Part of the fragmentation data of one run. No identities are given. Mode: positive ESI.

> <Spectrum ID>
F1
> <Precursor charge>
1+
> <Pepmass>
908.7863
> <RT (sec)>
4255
peak 575.6272 48
peak 593.5492 312
peak 603.6147 102
peak 604.6802 55
peak 617.5468 89
peak 625.5880 1000
peak 626.5571 642
peak 635.5693 244
peak 890.8840 48
peak 891.9362 103

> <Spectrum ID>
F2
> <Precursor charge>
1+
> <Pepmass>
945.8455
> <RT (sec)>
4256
peak 577.5322 550
peak 578.7104 465
peak 604.7069 188
peak 618.5847 445
peak 660.8140 182
peak 663.5447 307
peak 900.9602 181
peak 903.8197 203
peak 911.1232 226
peak 927.9296 1000

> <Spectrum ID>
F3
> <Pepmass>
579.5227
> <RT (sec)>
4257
peak 239.2256 582
peak 240.2099 426
peak 247.2469 220
peak 248.2339 222
peak 265.2533 956
peak 266.2408 1000
peak 267.2506 210
peak 321.2839 141
peak 322.2784 195
peak 504.5612 165

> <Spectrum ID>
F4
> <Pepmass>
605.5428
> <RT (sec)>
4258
peak 247.2618 212
peak 248.2643 172
peak 265.2820 847
peak 266.2258 705
peak 267.2227 126
peak 322.2965 132
peak 339.3116 141
peak 340.2885 177
peak 530.5599 187
peak 605.5469 1000

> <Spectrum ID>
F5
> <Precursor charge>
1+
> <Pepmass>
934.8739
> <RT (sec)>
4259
peak 601.6522 157
peak 619.5769 1000
peak 624.6354 160
peak 633.6704 189
peak 635.6073 579
peak 651.6880 169
peak 652.5875 280
peak 899.8467 184
peak 916.8905 234
peak 917.9604 378

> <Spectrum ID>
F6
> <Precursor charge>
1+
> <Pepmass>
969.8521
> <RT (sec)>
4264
peak 509.3257 65
peak 594.0952 116
peak 636.6910 59
peak 650.4001 70
peak 670.6875 90
peak 909.6147 102
peak 934.3105 81
peak 951.3033 171
peak 952.0433 1000
peak 953.0408 418

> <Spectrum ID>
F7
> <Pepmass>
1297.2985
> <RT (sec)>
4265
peak 1136.5529 198
peak 1209.4163 247
peak 1233.3899 178
peak 1234.4252 305
peak 1238.3833 183
peak 1239.4788 194
peak 1261.4512 237
peak 1262.4087 169
peak 1265.0662 174
peak 1279.4161 1000

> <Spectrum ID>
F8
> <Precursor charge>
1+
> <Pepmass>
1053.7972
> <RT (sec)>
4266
peak 966.1450 67
peak 993.9996 159
peak 996.0123 89
peak 1007.9919 74
peak 1008.9519 67
peak 1017.2523 77
peak 1018.1156 104
peak 1035.4207 414
peak 1036.1230 1000
peak 1037.0150 121

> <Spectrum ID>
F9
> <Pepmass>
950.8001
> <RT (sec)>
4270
peak 605.6963 150
peak 617.6010 469
peak 621.6908 110
peak 631.6224 119
peak 635.5994 1000
peak 649.6528 96
peak 897.8094 155
peak 915.8556 238
peak 932.8469 101
peak 933.8635 483

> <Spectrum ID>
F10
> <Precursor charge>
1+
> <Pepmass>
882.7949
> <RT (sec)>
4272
peak 577.6511 88
peak 597.6377 533
peak 598.6140 291
peak 599.6283 876
peak 600.6073 517
peak 601.6079 266
peak 602.6227 137
peak 603.6106 92
peak 625.6263 1000
peak 626.6033 582

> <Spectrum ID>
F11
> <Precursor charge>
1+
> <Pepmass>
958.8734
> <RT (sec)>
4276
peak 656.8923 87
peak 657.8527 82
peak 658.7481 108
peak 660.6324 98
peak 673.6327 84
peak 674.7525 103
peak 676.7211 82
peak 677.7446 101
peak 940.8383 252
peak 941.9696 1000

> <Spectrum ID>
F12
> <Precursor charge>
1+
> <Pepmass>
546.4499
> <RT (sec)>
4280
peak 276.1636 36
peak 447.3538 1000
peak 483.5157 37
peak 486.4612 35
peak 488.3509 55
peak 511.4082 40
peak 527.6553 125
peak 528.5054 273
peak 529.3977 353
peak 530.2284 34

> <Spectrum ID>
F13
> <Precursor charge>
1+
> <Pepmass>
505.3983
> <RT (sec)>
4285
peak 282.9713 75
peak 417.1634 118
peak 429.4886 105
peak 431.2564 130
peak 445.4108 136
peak 447.2188 127
peak 460.3669 133
peak 487.4734 1000
peak 488.4034 309
peak 496.9521 103

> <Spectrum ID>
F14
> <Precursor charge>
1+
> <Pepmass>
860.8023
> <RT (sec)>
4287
peak 561.5111 318
peak 563.6505 366
peak 575.5488 142
peak 578.6165 142
peak 587.6627 409
peak 601.6226 113
peak 603.6281 213
peak 604.6318 207
peak 842.8539 275
peak 843.8115 1000

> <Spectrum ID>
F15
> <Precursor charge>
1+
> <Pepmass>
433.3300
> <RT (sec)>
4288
peak 99.0828 165
peak 127.0580 644
peak 141.0958 622
peak 149.0541 161
peak 275.0629 978
peak 289.1038 1000
peak 293.1420 288
peak 307.1488 239
peak 320.9359 273
peak 322.9230 245

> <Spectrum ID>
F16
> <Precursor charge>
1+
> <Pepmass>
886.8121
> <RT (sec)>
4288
peak 564.5994 197
peak 587.6124 282
peak 589.5950 263
peak 601.5302 651
peak 602.5663 716
peak 603.5945 352
peak 604.6036 387
peak 629.5865 267
peak 868.8945 614
peak 869.8502 1000

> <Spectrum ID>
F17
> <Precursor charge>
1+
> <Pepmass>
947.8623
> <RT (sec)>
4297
peak 579.7437 312
peak 606.6924 378
peak 619.4645 314
peak 641.5122 293
peak 648.8089 483
peak 649.6826 292
peak 663.6365 318
peak 912.8562 332
peak 929.8103 1000
peak 930.8453 526

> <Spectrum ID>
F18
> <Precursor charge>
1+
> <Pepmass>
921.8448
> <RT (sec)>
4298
peak 605.5916 343
peak 606.6045 582
peak 619.5696 542
peak 620.5958 1000
peak 621.6621 340
peak 622.6260 614
peak 637.7038 239
peak 639.6576 225
peak 903.8643 608
peak 904.8767 386

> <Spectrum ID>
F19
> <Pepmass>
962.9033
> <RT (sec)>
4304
peak 619.5814 427
peak 635.6621 198
peak 647.7148 328
peak 663.6779 166
peak 680.6719 324
peak 682.7400 165
peak 706.8339 171
peak 927.9866 407
peak 945.0491 863
peak 945.9156 1000

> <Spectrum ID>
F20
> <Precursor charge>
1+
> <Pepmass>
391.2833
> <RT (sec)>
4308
peak 113.1204 346
peak 149.0000 1000
peak 166.9924 219
peak 233.0345 29
peak 261.0821 181
peak 279.1646 961
peak 280.0663 29
peak 289.1946 19
peak 373.3545 105
peak 374.2205 16

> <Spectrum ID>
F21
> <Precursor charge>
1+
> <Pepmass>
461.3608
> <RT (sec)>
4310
peak 85.1076 281
peak 99.0600 348
peak 141.0654 671
peak 148.9716 92
peak 155.0981 514
peak 289.0814 1000
peak 303.0787 912
peak 307.1944 403
peak 321.2334 318
peak 443.3903 155

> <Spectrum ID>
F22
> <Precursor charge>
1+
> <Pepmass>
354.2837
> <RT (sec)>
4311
peak 103.0770 1000
peak 119.0214 10
peak 175.0661 677
peak 336.3990 67
peak 337.2349 312
peak 337.9102 11

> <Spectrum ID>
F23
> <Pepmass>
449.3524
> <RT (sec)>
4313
peak 85.0943 262
peak 99.0373 226
peak 141.0374 857
peak 142.0680 657
peak 289.1778 402
peak 290.1554 913
peak 291.1473 1000
peak 308.1747 288
peak 309.1635 338
peak 431.2823 666

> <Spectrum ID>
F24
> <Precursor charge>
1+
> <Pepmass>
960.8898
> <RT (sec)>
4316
peak 631.6884 43
peak 632.7310 40
peak 658.7596 77
peak 659.6417 83
peak 660.6472 80
peak 661.6700 80
peak 662.6549 49
peak 925.9221 192
peak 943.0291 113
peak 943.9369 1000

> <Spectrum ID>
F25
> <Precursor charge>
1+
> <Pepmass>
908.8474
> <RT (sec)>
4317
peak 604.6208 166
peak 605.6096 512
peak 606.5909 723
peak 607.6091 825
peak 608.6062 644
peak 609.6288 479
peak 625.5460 1000
peak 627.5847 812
peak 635.5741 165
peak 891.8888 230

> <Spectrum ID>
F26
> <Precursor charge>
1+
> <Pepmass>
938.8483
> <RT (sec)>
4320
peak 622.6093 150
peak 623.6997 139
peak 626.6086 207
peak 636.7020 137
peak 653.7444 259
peak 654.6679 402
peak 656.7589 180
peak 878.7307 148
peak 920.9384 1000
peak 921.9359 776

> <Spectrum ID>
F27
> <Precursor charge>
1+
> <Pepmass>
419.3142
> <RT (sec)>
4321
peak 113.1427 44
peak 127.0310 639
peak 141.1428 48
peak 148.9638 123
peak 261.0534 81
peak 275.0968 1000
peak 289.1049 104
peak 293.1250 234
peak 363.2863 55
peak 401.3729 144

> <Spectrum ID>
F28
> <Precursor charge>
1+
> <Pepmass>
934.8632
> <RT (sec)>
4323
peak 93.0785 57
peak 209.8860 56
peak 283.2625 691
peak 285.3374 57
peak 311.2937 1000
peak 321.9577 55
peak 334.3857 58
peak 393.4052 51
peak 541.6058 73
peak 635.5841 64

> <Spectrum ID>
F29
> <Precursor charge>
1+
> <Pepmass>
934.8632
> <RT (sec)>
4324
peak 311.2087 345
peak 604.6555 426
peak 605.5684 489
peak 607.6322 271
peak 632.7538 491
peak 633.6179 559
peak 634.7096 751
peak 635.6042 984
peak 916.9193 572
peak 917.8879 1000

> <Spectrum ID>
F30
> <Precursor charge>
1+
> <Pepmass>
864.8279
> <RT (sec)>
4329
peak 537.6346 372
peak 563.5841 973
peak 564.5710 505
peak 565.5494 1000
peak 577.6104 614
peak 590.6783 189
peak 591.5733 922
peak 605.6300 147
peak 846.8051 220
peak 847.8075 521

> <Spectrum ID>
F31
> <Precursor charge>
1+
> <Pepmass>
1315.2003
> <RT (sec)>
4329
peak 1023.4944 261
peak 1074.9866 189
peak 1240.0310 168
peak 1256.3831 360
peak 1258.2750 326
peak 1268.1779 223
peak 1270.1022 239
peak 1273.5894 163
peak 1297.5504 577
peak 1298.4386 1000

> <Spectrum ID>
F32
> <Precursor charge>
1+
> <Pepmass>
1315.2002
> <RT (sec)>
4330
peak 714.7172 272
peak 754.9843 216
peak 809.2245 196
peak 863.1509 206
peak 1069.8234 230
peak 1103.0697 319
peak 1108.4569 193
peak 1243.4266 401
peak 1261.9724 271
peak 1297.3285 1000

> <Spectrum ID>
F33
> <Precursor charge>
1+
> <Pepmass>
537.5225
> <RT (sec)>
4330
peak 141.1172 87
peak 155.1996 67
peak 239.2292 74
peak 281.1994 570
peak 282.0537 83
peak 479.3612 80
peak 504.2120 337
peak 519.4961 251
peak 520.2067 1000
peak 521.1686 94

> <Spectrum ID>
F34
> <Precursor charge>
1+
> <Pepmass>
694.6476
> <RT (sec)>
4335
peak 369.3484 184
peak 370.4269 218
peak 371.3638 163
peak 636.5936 166
peak 649.5912 316
peak 659.5916 186
peak 675.9675 188
peak 676.6849 704
peak 677.5511 536
peak 694.6383 1000

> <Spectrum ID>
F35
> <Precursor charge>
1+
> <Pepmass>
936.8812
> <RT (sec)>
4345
peak 606.5823 497
peak 607.5917 656
peak 608.5911 614
peak 633.7660 556
peak 634.7728 865
peak 635.7404 1000
peak 636.6781 751
peak 637.7092 624
peak 918.9636 301
peak 919.9915 821

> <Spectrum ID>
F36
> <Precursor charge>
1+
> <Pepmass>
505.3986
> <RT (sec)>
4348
peak 207.1641 51
peak 283.1183 59
peak 445.3773 83
peak 447.4354 236
peak 469.4705 68
peak 470.3762 70
peak 486.5347 94
peak 487.4226 1000
peak 488.3752 257
peak 497.1674 184

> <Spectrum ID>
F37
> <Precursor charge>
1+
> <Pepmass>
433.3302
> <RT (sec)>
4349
peak 127.0846 540
peak 141.0884 706
peak 148.9914 194
peak 275.0684 1000
peak 289.0912 998
peak 293.1790 271
peak 307.1517 195
peak 320.9419 299
peak 322.9163 253
peak 415.3754 145

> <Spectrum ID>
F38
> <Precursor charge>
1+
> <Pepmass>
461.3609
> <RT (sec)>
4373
peak 85.0717 223
peak 99.0868 300
peak 141.0364 571
peak 149.0105 92
peak 155.0452 485
peak 289.0780 1000
peak 303.1245 729
peak 307.1343 349
peak 321.1345 289
peak 443.3061 186

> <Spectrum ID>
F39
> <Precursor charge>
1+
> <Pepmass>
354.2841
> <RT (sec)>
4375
peak 100.0956 11
peak 103.0322 1000
peak 119.0687 10
peak 175.0394 691
peak 336.3801 69
peak 337.2068 313

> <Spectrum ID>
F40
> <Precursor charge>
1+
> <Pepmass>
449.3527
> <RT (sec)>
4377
peak 99.0869 238
peak 141.0854 819
peak 142.1237 648
peak 143.1894 157
peak 289.1229 418
peak 290.1974 924
peak 291.1710 1000
peak 308.1912 261
peak 309.2042 332
peak 431.4061 616

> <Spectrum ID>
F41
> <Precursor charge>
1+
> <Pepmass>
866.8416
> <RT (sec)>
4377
peak 100.1122 156
peak 150.8298 84
peak 184.0729 1000
peak 262.2524 853
peak 264.2676 417
peak 394.4112 70
peak 473.7391 74
peak 610.5886 173
peak 709.1850 68
peak 820.4098 70

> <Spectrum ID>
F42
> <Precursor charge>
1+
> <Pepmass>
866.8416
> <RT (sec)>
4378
peak 565.6605 495
peak 579.6756 636
peak 593.6317 1000
peak 607.6487 220
peak 610.6959 904
peak 612.6864 319
peak 806.8246 247
peak 807.7742 324
peak 848.7896 974
peak 849.7544 661

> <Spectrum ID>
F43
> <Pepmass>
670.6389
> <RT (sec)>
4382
peak 397.3335 97
peak 414.3495 143
peak 571.5173 104
peak 594.2480 179
peak 607.5236 134
peak 610.5437 174
peak 634.6327 141
peak 635.6354 206
peak 652.6003 1000
peak 653.5572 494

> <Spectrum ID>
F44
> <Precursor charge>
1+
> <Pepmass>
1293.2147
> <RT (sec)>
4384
peak 891.2026 106
peak 1039.8474 165
peak 1041.8009 232
peak 1110.0518 155
peak 1233.3931 260
peak 1235.2880 109
peak 1238.0559 201
peak 1249.4609 169
peak 1274.4814 284
peak 1275.4041 1000

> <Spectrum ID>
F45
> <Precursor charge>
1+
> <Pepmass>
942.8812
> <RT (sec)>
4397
peak 676.9709 42
peak 686.4147 73
peak 882.4778 66
peak 883.9773 46
peak 898.8412 48
peak 907.1222 71
peak 911.0378 74
peak 924.1292 86
peak 925.1022 1000
peak 926.0132 310

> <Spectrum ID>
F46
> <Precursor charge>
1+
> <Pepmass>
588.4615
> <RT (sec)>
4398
peak 142.0264 641
peak 447.4678 104
peak 489.4661 101
peak 525.4375 177
peak 528.5236 122
peak 530.4949 229
peak 553.5140 140
peak 569.7375 126
peak 570.5630 1000
peak 571.5177 387

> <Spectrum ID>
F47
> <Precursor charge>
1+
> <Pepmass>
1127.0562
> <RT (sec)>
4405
peak 687.7923 94
peak 885.9773 74
peak 941.3420 74
peak 1013.4353 72
peak 1067.1577 301
peak 1091.2928 100
peak 1092.1989 80
peak 1108.5558 439
peak 1109.2926 1000
peak 1110.2102 968

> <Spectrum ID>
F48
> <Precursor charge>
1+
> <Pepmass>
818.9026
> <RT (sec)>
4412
peak 97.1015 20
peak 100.1119 25
peak 104.1071 13
peak 109.1009 17
peak 124.9997 50
peak 156.1381 241
peak 184.0730 1000
peak 185.0766 120
peak 186.0772 36
peak 818.9109 51

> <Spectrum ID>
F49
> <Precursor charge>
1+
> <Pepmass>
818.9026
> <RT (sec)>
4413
peak 183.9855 186
peak 519.5051 35
peak 521.4669 33
peak 545.5269 33
peak 547.5551 71
peak 663.4543 123
peak 759.7131 39
peak 783.8204 34
peak 800.7538 324
peak 801.8656 1000

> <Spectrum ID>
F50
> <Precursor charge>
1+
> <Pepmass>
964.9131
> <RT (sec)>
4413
peak 137.1329 253
peak 216.9671 206
peak 311.2936 1000
peak 312.2964 817
peak 556.9298 210
peak 578.5238 375
peak 665.6373 427
peak 684.0034 230
peak 691.6658 305
peak 953.0181 236

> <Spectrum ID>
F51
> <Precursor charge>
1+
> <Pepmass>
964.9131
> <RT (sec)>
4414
peak 577.5925 262
peak 578.5847 736
peak 579.5806 591
peak 662.6700 169
peak 663.6685 367
peak 664.7026 580
peak 665.6807 629
peak 690.6952 590
peak 691.7129 1000
peak 947.9506 249

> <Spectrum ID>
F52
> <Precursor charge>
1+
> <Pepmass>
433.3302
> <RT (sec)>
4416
peak 85.1026 300
peak 127.0473 571
peak 141.0703 627
peak 148.9896 178
peak 275.0864 1000
peak 289.0599 928
peak 293.1419 238
peak 307.1360 240
peak 320.8655 311
peak 322.8968 219

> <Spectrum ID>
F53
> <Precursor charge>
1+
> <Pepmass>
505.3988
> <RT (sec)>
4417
peak 387.3577 48
peak 417.3385 56
peak 445.3123 57
peak 447.4005 87
peak 459.4662 57
peak 460.3801 75
peak 469.4259 95
peak 470.3569 97
peak 487.3572 1000
peak 488.4086 249

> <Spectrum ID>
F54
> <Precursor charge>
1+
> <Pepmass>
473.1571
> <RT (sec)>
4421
peak 100.1121 32
peak 103.0751 40
peak 109.1015 11
peak 116.9679 186
peak 134.9782 33
peak 195.0356 1000
peak 216.9660 11
peak 237.0825 404
peak 361.1561 49
peak 417.2175 73

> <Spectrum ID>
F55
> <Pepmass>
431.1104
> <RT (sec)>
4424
peak 98.9841 1000
peak 100.1119 29
peak 149.0446 15
peak 165.0907 15
peak 208.9526 382
peak 210.9496 205
peak 318.9214 38
peak 320.9189 85
peak 343.0156 39
peak 361.0254 62

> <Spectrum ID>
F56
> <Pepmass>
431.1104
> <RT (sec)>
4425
peak 208.9261 120
peak 210.9630 62
peak 237.0742 1000
peak 318.9158 439
peak 320.9235 891
peak 343.0385 179
peak 371.0681 55
peak 412.3359 57
peak 413.2557 266
peak 414.3189 57

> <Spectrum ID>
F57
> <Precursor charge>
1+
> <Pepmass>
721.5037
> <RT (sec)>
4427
peak 184.0392 128
peak 621.4419 127
peak 647.5743 132
peak 661.4872 740
peak 665.4314 126
peak 685.5265 127
peak 686.9763 159
peak 702.9491 361
peak 703.6886 1000
peak 704.8289 400

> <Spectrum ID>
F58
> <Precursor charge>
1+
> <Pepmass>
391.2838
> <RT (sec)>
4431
peak 113.0591 306
peak 141.1481 14
peak 148.9500 1000
peak 166.9242 216
peak 233.1886 23
peak 261.0147 182
peak 279.0771 960
peak 331.2930 17
peak 373.2947 116
peak 374.1980 22

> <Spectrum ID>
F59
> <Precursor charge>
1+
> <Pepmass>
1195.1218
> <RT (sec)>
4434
peak 409.4482 53
peak 545.5846 62
peak 551.5441 59
peak 681.7765 50
peak 892.0315 54
peak 1022.0964 50
peak 1135.3530 63
peak 1176.2423 194
peak 1177.4077 304
peak 1178.2114 1000

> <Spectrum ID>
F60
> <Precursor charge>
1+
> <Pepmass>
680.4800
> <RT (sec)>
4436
peak 568.4261 65
peak 606.4453 43
peak 620.5341 37
peak 622.4983 57
peak 623.8318 49
peak 624.4476 286
peak 644.7086 45
peak 645.6760 41
peak 662.4935 1000
peak 663.5476 327

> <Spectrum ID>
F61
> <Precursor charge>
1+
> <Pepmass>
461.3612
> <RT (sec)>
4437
peak 85.0730 245
peak 99.0988 302
peak 141.0345 704
peak 148.9508 92
peak 155.0730 564
peak 289.0954 1000
peak 303.0476 918
peak 307.1486 411
peak 321.1719 275
peak 443.3134 222

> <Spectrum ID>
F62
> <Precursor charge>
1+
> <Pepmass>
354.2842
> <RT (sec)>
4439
peak 103.1081 1000
peak 119.0865 11
peak 175.0929 724
peak 336.3921 65
peak 337.2596 301

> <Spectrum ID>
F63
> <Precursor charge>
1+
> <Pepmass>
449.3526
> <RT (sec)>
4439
peak 85.0999 255
peak 99.0849 220
peak 141.0586 814
peak 142.0735 571
peak 289.0518 314
peak 290.1203 791
peak 291.0976 1000
peak 308.1424 287
peak 309.1661 319
peak 431.3955 731

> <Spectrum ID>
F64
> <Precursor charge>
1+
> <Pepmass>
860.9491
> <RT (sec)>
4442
peak 561.6469 63
peak 563.4629 155
peak 575.5413 57
peak 587.7045 60
peak 603.6971 56
peak 604.6365 63
peak 800.7887 73
peak 825.7794 52
peak 842.9288 413
peak 843.9238 1000

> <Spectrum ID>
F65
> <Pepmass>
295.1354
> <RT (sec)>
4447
peak 123.1196 72
peak 207.1158 49
peak 235.0849 114
peak 237.0731 240
peak 249.1926 54
peak 253.1737 82
peak 259.1837 99
peak 267.2532 57
peak 277.1125 1000
peak 278.1081 82

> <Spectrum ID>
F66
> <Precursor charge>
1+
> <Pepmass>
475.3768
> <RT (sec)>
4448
peak 141.1048 235
peak 169.1630 167
peak 289.1688 347
peak 303.0989 184
peak 307.2013 149
peak 317.1078 208
peak 321.2118 156
peak 419.2473 1000
peak 457.4251 656
peak 458.3958 146

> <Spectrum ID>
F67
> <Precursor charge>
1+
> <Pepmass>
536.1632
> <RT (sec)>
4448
peak 100.1121 141
peak 149.0446 709
peak 167.0551 144
peak 221.0838 130
peak 281.0508 810
peak 299.0614 1000
peak 326.9651 96
peak 344.9758 356
peak 359.0280 138
peak 415.0359 177

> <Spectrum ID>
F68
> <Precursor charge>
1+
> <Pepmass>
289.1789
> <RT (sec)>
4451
peak 106.1371 391
peak 107.1449 254
peak 228.2396 218
peak 229.1013 486
peak 230.1202 99
peak 231.2298 163
peak 243.2592 132
peak 247.2446 171
peak 271.1860 1000
peak 272.1803 231

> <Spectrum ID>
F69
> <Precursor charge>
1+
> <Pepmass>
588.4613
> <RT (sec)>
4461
peak 141.9904 438
peak 447.3293 185
peak 489.3436 130
peak 528.5101 142
peak 543.2050 115
peak 552.4575 110
peak 553.4735 111
peak 569.6534 118
peak 570.4786 1000
peak 571.4155 534

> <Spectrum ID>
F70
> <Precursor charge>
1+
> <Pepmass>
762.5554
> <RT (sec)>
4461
peak 100.1120 1000
peak 124.9991 13
peak 184.0729 599
peak 185.0761 20
peak 495.2652 71
peak 551.3264 142
peak 607.3890 100
peak 663.4490 32

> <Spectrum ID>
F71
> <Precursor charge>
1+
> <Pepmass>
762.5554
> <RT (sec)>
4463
peak 184.0681 109
peak 607.3682 107
peak 663.4536 1000
peak 664.4054 21
peak 702.6150 26
peak 726.9115 22
peak 727.8845 46
peak 744.0159 46
peak 744.7634 180
peak 745.7809 149

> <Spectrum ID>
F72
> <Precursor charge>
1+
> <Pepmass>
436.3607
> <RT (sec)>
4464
peak 100.0881 742
peak 322.9684 99
peak 324.0675 44
peak 337.0730 48
peak 376.3423 48
peak 391.2188 1000
peak 400.2682 43
peak 417.4432 44
peak 418.3440 360
peak 419.3128 133

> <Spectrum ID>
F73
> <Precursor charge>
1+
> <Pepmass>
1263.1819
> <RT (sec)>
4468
peak 613.6670 97
peak 681.7468 79
peak 749.7618 72
peak 849.8514 56
peak 1022.1117 63
peak 1090.0282 53
peak 1232.8752 53
peak 1244.4089 159
peak 1245.5221 374
peak 1246.3265 1000

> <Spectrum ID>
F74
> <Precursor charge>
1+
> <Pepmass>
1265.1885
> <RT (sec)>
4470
peak 748.7539 52
peak 756.8425 38
peak 955.1958 42
peak 1166.2344 62
peak 1178.2725 42
peak 1205.3484 43
peak 1246.4867 99
peak 1247.3894 349
peak 1248.3618 1000
peak 1249.5583 62

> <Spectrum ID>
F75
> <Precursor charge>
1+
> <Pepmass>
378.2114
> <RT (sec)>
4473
peak 97.1320 131
peak 99.0343 138
peak 100.1219 135
peak 101.1023 127
peak 115.0750 178
peak 141.0683 136
peak 343.0660 254
peak 359.3857 128
peak 360.3582 1000
peak 361.2490 491

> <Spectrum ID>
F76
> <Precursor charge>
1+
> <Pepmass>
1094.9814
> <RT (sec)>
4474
peak 773.9272 111
peak 841.4519 70
peak 950.7775 65
peak 984.8934 67
peak 1038.2161 68
peak 1048.0156 79
peak 1051.8350 88
peak 1076.4408 322
peak 1077.2733 1000
peak 1078.1437 457

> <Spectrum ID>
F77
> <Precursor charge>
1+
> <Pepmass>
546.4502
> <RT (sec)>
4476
peak 429.5022 26
peak 447.3730 1000
peak 483.4908 19
peak 486.3430 19
peak 488.4506 34
peak 510.5035 29
peak 511.4148 54
peak 518.5817 17
peak 528.4434 339
peak 529.4720 462

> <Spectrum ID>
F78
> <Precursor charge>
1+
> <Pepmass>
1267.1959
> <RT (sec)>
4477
peak 751.7764 185
peak 889.0713 222
peak 1121.2662 217
peak 1207.4769 190
peak 1221.4083 269
peak 1222.6289 192
peak 1231.4087 199
peak 1248.7444 478
peak 1249.6343 951
peak 1250.2838 1000

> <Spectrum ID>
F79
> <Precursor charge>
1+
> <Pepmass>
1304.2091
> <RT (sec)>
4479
peak 953.9282 132
peak 1047.0970 80
peak 1245.4026 100
peak 1247.3539 184
peak 1258.4088 116
peak 1260.7463 112
peak 1269.6587 84
peak 1286.7483 323
peak 1287.4576 1000
peak 1288.4025 104

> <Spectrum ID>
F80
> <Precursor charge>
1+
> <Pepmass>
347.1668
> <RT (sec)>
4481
peak 123.1501 76
peak 151.0882 82
peak 235.2432 70
peak 237.2049 233
peak 287.2856 104
peak 303.2319 58
peak 305.0421 134
peak 311.3268 96
peak 329.2487 1000
peak 330.2985 301

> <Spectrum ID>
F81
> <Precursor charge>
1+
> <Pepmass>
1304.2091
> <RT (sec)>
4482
peak 578.6646 75
peak 777.1041 74
peak 1129.9546 82
peak 1244.2759 126
peak 1257.7515 96
peak 1258.7789 73
peak 1268.7522 173
peak 1285.4725 322
peak 1286.4584 1000
peak 1287.3715 154

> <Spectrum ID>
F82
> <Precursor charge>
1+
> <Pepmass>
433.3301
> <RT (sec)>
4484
peak 85.1162 384
peak 127.0381 610
peak 141.0354 684
peak 275.0400 1000
peak 289.1213 979
peak 293.1346 326
peak 307.1456 251
peak 320.8525 344
peak 322.9719 227
peak 415.3458 201

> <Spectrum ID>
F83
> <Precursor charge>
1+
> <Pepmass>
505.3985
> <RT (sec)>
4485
peak 175.1898 60
peak 417.1724 98
peak 445.4300 114
peak 447.4118 57
peak 460.5021 66
peak 463.2444 67
peak 469.4243 115
peak 487.4185 1000
peak 488.3793 256
peak 497.1181 114

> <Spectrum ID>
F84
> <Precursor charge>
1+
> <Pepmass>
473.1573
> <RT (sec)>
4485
peak 100.1121 39
peak 103.0750 45
peak 116.9678 216
peak 134.9780 26
peak 195.0356 1000
peak 237.0825 429
peak 361.1575 47
peak 417.2187 64

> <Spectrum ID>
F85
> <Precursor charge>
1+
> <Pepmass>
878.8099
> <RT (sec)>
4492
peak 95.0855 259
peak 97.1012 133
peak 109.1010 219
peak 184.0728 329
peak 265.2516 199
peak 577.5164 782
peak 578.5211 518
peak 579.5289 1000
peak 604.5366 216
peak 605.5459 894

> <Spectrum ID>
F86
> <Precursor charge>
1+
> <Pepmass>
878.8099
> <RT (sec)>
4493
peak 577.5883 840
peak 578.5870 480
peak 579.5887 932
peak 580.5906 60
peak 603.6355 76
peak 604.6042 254
peak 605.5632 1000
peak 607.6093 48
peak 860.7960 49
peak 861.8722 208

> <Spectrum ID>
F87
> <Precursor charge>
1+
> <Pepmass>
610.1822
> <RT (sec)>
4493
peak 149.0446 184
peak 221.0838 295
peak 239.0942 137
peak 281.0507 164
peak 285.0092 381
peak 299.0613 221
peak 355.0692 1000
peak 400.9839 133
peak 415.0364 90
peak 418.9949 80

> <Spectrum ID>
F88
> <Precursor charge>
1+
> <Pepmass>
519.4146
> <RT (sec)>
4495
peak 195.0881 59
peak 420.4781 107
peak 445.3563 75
peak 459.4061 173
peak 461.4267 127
peak 483.4785 115
peak 500.4794 99
peak 501.4693 1000
peak 502.4203 233
peak 503.2440 109

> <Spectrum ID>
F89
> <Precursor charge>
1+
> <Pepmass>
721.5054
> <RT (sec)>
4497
peak 591.4016 88
peak 647.6471 77
peak 661.5947 519
peak 665.5320 102
peak 675.8671 102
peak 685.6611 137
peak 686.5514 152
peak 702.9316 290
peak 703.7759 1000
peak 704.7239 371

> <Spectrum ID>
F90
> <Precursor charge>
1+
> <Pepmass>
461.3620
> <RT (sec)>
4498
peak 99.1106 303
peak 141.0449 638
peak 148.9327 107
peak 155.1029 499
peak 289.0664 1000
peak 303.0901 800
peak 307.1498 411
peak 321.1950 308
peak 405.2664 57
peak 443.4393 161

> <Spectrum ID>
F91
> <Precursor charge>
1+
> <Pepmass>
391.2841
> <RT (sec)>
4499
peak 113.0762 322
peak 148.9527 975
peak 166.9815 233
peak 233.1750 17
peak 259.8207 13
peak 261.0622 214
peak 279.1319 1000
peak 331.2740 16
peak 333.3225 15
peak 373.3223 133

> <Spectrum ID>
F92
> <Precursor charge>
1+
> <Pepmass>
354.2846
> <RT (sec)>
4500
peak 103.0452 1000
peak 175.0446 660
peak 336.3723 76
peak 337.2567 308

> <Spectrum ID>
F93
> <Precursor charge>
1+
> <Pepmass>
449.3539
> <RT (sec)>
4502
peak 99.0976 185
peak 141.0537 783
peak 142.0896 621
peak 143.1128 188
peak 289.1838 365
peak 290.1582 1000
peak 291.1691 888
peak 308.1743 276
peak 309.1836 353
peak 431.3763 683

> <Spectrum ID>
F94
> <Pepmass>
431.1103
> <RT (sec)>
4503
peak 98.9842 1000
peak 100.1120 25
peak 149.0444 11
peak 208.9528 423
peak 210.9498 202
peak 316.9254 20
peak 318.9224 36
peak 320.9188 81
peak 343.0157 32
peak 361.0254 49

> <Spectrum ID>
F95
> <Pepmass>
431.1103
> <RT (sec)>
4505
peak 208.9031 127
peak 210.9271 70
peak 237.0063 600
peak 318.8690 516
peak 320.8543 1000
peak 342.9875 124
peak 371.2779 52
peak 412.4111 99
peak 413.2589 253
peak 414.1910 66

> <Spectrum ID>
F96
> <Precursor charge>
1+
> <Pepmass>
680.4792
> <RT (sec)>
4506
peak 568.4467 43
peak 606.5187 50
peak 620.5465 38
peak 622.4695 46
peak 624.5615 283
peak 635.5603 42
peak 644.9518 45
peak 645.7556 47
peak 662.5246 1000
peak 663.5936 227

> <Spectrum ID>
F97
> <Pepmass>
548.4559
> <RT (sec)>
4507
peak 418.3666 131
peak 449.4144 307
peak 475.5299 132
peak 488.4710 135
peak 490.5294 127
peak 512.6931 108
peak 513.5719 142
peak 529.7468 126
peak 530.5401 1000
peak 531.4845 464

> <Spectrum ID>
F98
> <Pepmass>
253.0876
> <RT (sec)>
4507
peak 100.1121 71
peak 108.9265 520
peak 109.1012 37
peak 116.9681 58
peak 126.9371 135
peak 132.9628 161
peak 150.9734 48
peak 168.9839 1000
peak 211.0307 152
peak 235.1664 35

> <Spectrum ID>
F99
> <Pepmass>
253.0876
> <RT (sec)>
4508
peak 123.0693 45
peak 168.9807 89
peak 193.0267 127
peak 195.0061 99
peak 197.1657 31
peak 207.1437 59
peak 210.9538 1000
peak 217.1289 87
peak 225.1553 29
peak 235.1418 526

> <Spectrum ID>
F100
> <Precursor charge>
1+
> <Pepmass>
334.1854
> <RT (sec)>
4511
peak 97.0314 364
peak 100.9996 542
peak 113.0374 408
peak 115.0658 298
peak 167.0538 324
peak 169.0771 303
peak 171.0473 512
peak 274.1400 254
peak 316.2295 877
peak 317.1752 1000

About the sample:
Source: Mus musculus
MS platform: LTQ Orbitrap Velos Pro
Preparation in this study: Lung homogenized in ammonium bicarbonate; MPLEx chloroform/methanol extraction, lipid (organic) phase analysed by LC-MS/MS on LTQ Orbitrap Velos Pro, positive mode.
Time: 1 days
Material: lung
Method: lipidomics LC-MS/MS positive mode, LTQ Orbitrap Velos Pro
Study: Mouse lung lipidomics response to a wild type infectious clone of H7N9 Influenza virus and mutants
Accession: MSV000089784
